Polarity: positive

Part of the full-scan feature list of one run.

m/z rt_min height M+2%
893.421 17.06 3.9e1 -
487.334 17.06 3.0e1 -
789.461 17.06 2.8e1 -
955.539 17.06 2.4e1 -
603.534 17.06 2.2e1 -
492.428 17.06 1.8e1 -
468.423 17.06 1.5e1 -
679.658 17.06 1.2e1 -
722.704 17.06 1.1e1 -
672.599 17.07 3.1e1 -
600.499 17.07 2.9e1 -
503.409 17.07 1.8e1 -
562.504 17.08 5.0e1 -
658.578 17.08 4.5e1 -
652.622 17.08 4.2e1 -
111.025 17.08 1.3e1 -
554.534 17.09 4.9e1 -
540.509 17.09 4.7e1 -
630.563 17.09 4.7e1 -
595.569 17.09 3.6e1 -
649.597 17.09 3.5e1 -
597.562 17.09 3.4e1 -
569.537 17.09 2.4e1 -
651.608 17.09 2.3e1 -
393.289 17.09 1.4e1 -
644.570 17.10 5.0e1 -
664.415 17.10 3.7e1 -
215.121 17.10 3.3e1 -
605.542 17.10 3.2e1 -
591.540 17.10 3.0e1 -
469.902 17.10 2.8e1 -
589.525 17.10 2.7e1 -
443.298 17.11 3.9e1 -
639.603 17.11 2.9e1 -
747.490 17.11 2.8e1 -
702.621 17.11 2.2e1 -
742.658 17.11 1.4e1 -
593.551 17.12 4.9e1 -
129.990 17.12 4.4e1 -
510.476 17.12 3.6e1 -
666.627 17.12 3.4e1 -
546.463 17.12 3.1e1 -
617.544 17.12 2.9e1 -
656.561 17.12 2.6e1 -
659.579 17.12 2.1e1 -
558.444 17.12 2.0e1 -
619.558 17.12 3.7e1 -
647.592 17.12 2.9e1 -
563.496 17.12 2.5e1 -
831.511 17.12 1.5e1 -
560.470 17.13 3.2e1 -
853.382 17.13 2.4e1 -
499.475 17.13 1.2e1 -
543.415 17.13 1.2e1 -
602.524 17.14 4.9e1 -
362.913 17.14 4.1e1 -
522.474 17.14 3.7e1 -
637.613 17.14 3.5e1 -
523.477 17.14 2.3e1 -
625.584 17.14 2.3e1 -
186.147 17.14 1.8e1 -
124.094 17.14 1.1e1 -
674.617 17.15 4.8e1 -
524.489 17.15 4.7e1 -
534.467 17.15 3.9e1 -
702.635 17.15 3.7e1 -
678.631 17.15 3.5e1 -
628.527 17.15 3.2e1 -
586.501 17.15 2.8e1 -
698.615 17.15 2.1e1 -
685.158 17.16 4.8e1 -
430.888 17.16 4.8e1 -
574.497 17.16 4.3e1 -
689.108 17.16 2.4e1 -
547.457 17.16 2.4e1 -
573.486 17.16 1.9e1 -
652.632 17.17 3.5e1 -
215.125 17.17 3.2e1 -
686.150 17.17 3.1e1 -
539.497 17.17 3.1e1 -
638.616 17.17 4.3e1 -
129.993 17.17 3.6e1 -
553.511 17.17 3.2e1 -
401.912 17.17 2.2e1 -
541.517 17.17 2.0e1 -
700.176 17.17 1.4e1 -
607.561 17.18 4.7e1 -
498.482 17.18 2.8e1 -
699.154 17.18 2.7e1 -
657.593 17.18 1.7e1 -
495.456 17.18 1.5e1 -
562.506 17.19 5.0e1 -
619.398 17.19 2.8e1 -
494.438 17.19 2.5e1 -
645.575 17.19 2.4e1 -
679.655 17.19 2.2e1 -
519.430 17.19 2.1e1 -
326.866 17.19 1.9e1 -
259.147 17.19 1.9e1 -
147.937 17.19 1.5e1 -
616.540 17.20 4.6e1 -
726.649 17.20 1.6e1 -
243.113 17.20 9.2e0 -
567.528 17.21 3.8e1 -
685.168 17.21 3.0e1 -
583.561 17.21 2.8e1 -
653.628 17.21 1.9e1 -
659.585 17.21 1.9e1 -
149.935 17.21 1.1e1 -
560.478 17.22 4.0e1 -
682.606 17.22 2.5e1 -
586.494 17.22 2.4e1 -
485.326 17.22 1.5e1 -
359.216 17.22 1.4e1 -
399.302 17.23 4.3e1 -
147.931 17.23 1.5e1 -
655.541 17.23 1.3e1 -
573.367 17.23 1.1e1 -
666.638 17.23 3.4e1 -
508.457 17.23 2.8e1 -
706.678 17.23 2.0e1 -
617.416 17.23 1.6e1 -
488.328 17.23 1.3e1 -
575.371 17.24 3.0e1 -
642.539 17.24 2.9e1 -
572.485 17.24 2.4e1 -
535.462 17.24 2.4e1 -
515.320 17.24 2.3e1 -
573.476 17.24 2.0e1 -
728.664 17.24 1.7e1 -
681.661 17.24 1.6e1 -
601.525 17.24 1.4e1 -
630.557 17.25 4.3e1 -
652.619 17.25 3.8e1 -
581.543 17.25 3.7e1 -
510.473 17.25 3.7e1 -
684.599 17.25 2.9e1 -
575.504 17.25 2.7e1 -
545.352 17.25 1.1e1 -
602.517 17.26 4.9e1 -
664.624 17.26 4.5e1 -
531.379 17.26 4.0e1 -
558.459 17.26 2.2e1 -
661.620 17.26 2.2e1 -
478.414 17.26 1.6e1 -
468.418 17.26 1.4e1 -
498.866 17.27 2.4e1 -
498.474 17.27 2.3e1 -
519.436 17.27 1.9e1 -
457.306 17.27 1.5e1 -
555.424 17.27 1.2e1 -
662.620 17.28 4.6e1 -
512.484 17.28 3.5e1 -
631.549 17.28 2.4e1 -
629.535 17.28 1.9e1 -
111.023 17.28 9.1e0 -
623.593 17.28 5.0e1 -
588.511 17.28 4.8e1 -
540.512 17.28 4.4e1 -
959.481 17.28 2.6e1 -
615.516 17.28 2.5e1 -
480.429 17.28 2.0e1 -
102.091 17.28 2.0e1 -
657.562 17.28 1.9e1 -
494.432 17.28 1.9e1 -
477.392 17.28 1.4e1 -
548.477 17.29 4.4e1 -
534.462 17.29 3.6e1 -
555.520 17.29 2.2e1 -
514.501 17.29 1.9e1 -
611.597 17.30 3.5e1 -
304.968 17.30 3.0e1 -
663.401 17.30 2.5e1 -
496.449 17.30 2.5e1 -
484.456 17.30 2.2e1 -
638.608 17.31 4.5e1 -
688.632 17.31 4.0e1 -
581.545 17.31 3.5e1 -
452.377 17.31 1.1e1 -
630.549 17.32 5.0e1 -
602.533 17.32 4.1e1 -
623.601 17.32 3.9e1 -
656.556 17.32 3.1e1 -
605.550 17.32 3.1e1 -
583.568 17.32 2.6e1 -
660.590 17.33 4.9e1 -
652.631 17.33 3.8e1 -
520.441 17.33 2.7e1 -
670.587 17.33 2.6e1 -
486.490 17.33 1.2e1 -
556.421 17.33 1.1e1 -
661.600 17.34 3.4e1 -
684.600 17.34 2.4e1 -
326.868 17.34 2.1e1 -
105.960 17.34 1.3e1 -
129.994 17.34 4.2e1 -
551.505 17.34 3.3e1 -
614.519 17.34 3.3e1 -
525.493 17.34 2.2e1 -
505.404 17.34 1.3e1 -
